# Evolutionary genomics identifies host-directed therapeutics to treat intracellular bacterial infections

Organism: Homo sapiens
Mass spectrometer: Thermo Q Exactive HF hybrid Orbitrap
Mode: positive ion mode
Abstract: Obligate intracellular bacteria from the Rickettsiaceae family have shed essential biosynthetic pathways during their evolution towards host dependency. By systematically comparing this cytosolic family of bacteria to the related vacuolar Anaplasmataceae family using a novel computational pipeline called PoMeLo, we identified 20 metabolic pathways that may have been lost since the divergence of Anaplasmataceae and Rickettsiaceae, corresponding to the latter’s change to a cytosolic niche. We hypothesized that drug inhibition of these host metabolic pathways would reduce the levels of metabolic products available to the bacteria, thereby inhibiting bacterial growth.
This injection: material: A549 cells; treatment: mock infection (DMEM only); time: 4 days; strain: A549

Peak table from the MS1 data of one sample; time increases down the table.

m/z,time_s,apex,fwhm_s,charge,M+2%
1517.1406,385,1.4e6,2,-,-
579.5353,385,1.3e6,5,-,-
1567.1852,385,1.1e6,3,-,-
823.4690,385,9.5e5,6,-,-
653.6556,385,8.3e5,3,-,-
795.6071,385,7.2e5,5,-,-
827.6663,386,2.6e6,5,-,-
862.6296,386,1.9e6,6,-,-
665.5123,386,1.5e6,6,-,-
1593.2028,386,1.2e6,6,-,-
718.5392,386,9.0e5,20,-,-
1281.8421,386,3.1e6,5,1,42
537.5357,386,2.8e6,17,-,-
615.4964,386,7.2e6,10,1,-
311.2578,386,4.1e6,8,1,-
878.6631,386,1.4e6,7,1,-
854.6738,386,1.2e6,5,-,-
697.3668,386,1.0e6,5,-,-
787.6711,387,7.2e6,5,1,-
761.6556,387,7.2e6,4,1,16
846.6411,387,3.9e6,5,1,-
833.6503,387,1.6e6,4,-,-
863.6348,387,8.1e5,4,-,-
682.4886,387,7.3e5,6,-,-
826.6621,387,1.0e7,6,-,-
548.5402,387,6.5e6,4,1,-
836.6547,387,1.7e6,9,-,-
538.5392,387,1.4e6,7,-,-
588.5337,387,1.2e6,4,-,-
898.7000,387,1.0e6,10,-,-
1511.9669,387,8.4e5,2,-,-
624.6404,387,7.3e5,7,-,-
1564.1521,387,7.3e5,3,-,-
575.5031,388,4.2e6,9,1,-
631.4706,388,2.1e6,9,1,-
1466.1179,388,1.6e6,2,1,46
1494.9396,388,7.9e5,4,-,-
783.6529,388,7.8e5,4,-,-
1524.1348,388,4.2e6,3,1,-
1594.2173,388,1.3e6,15,-,-
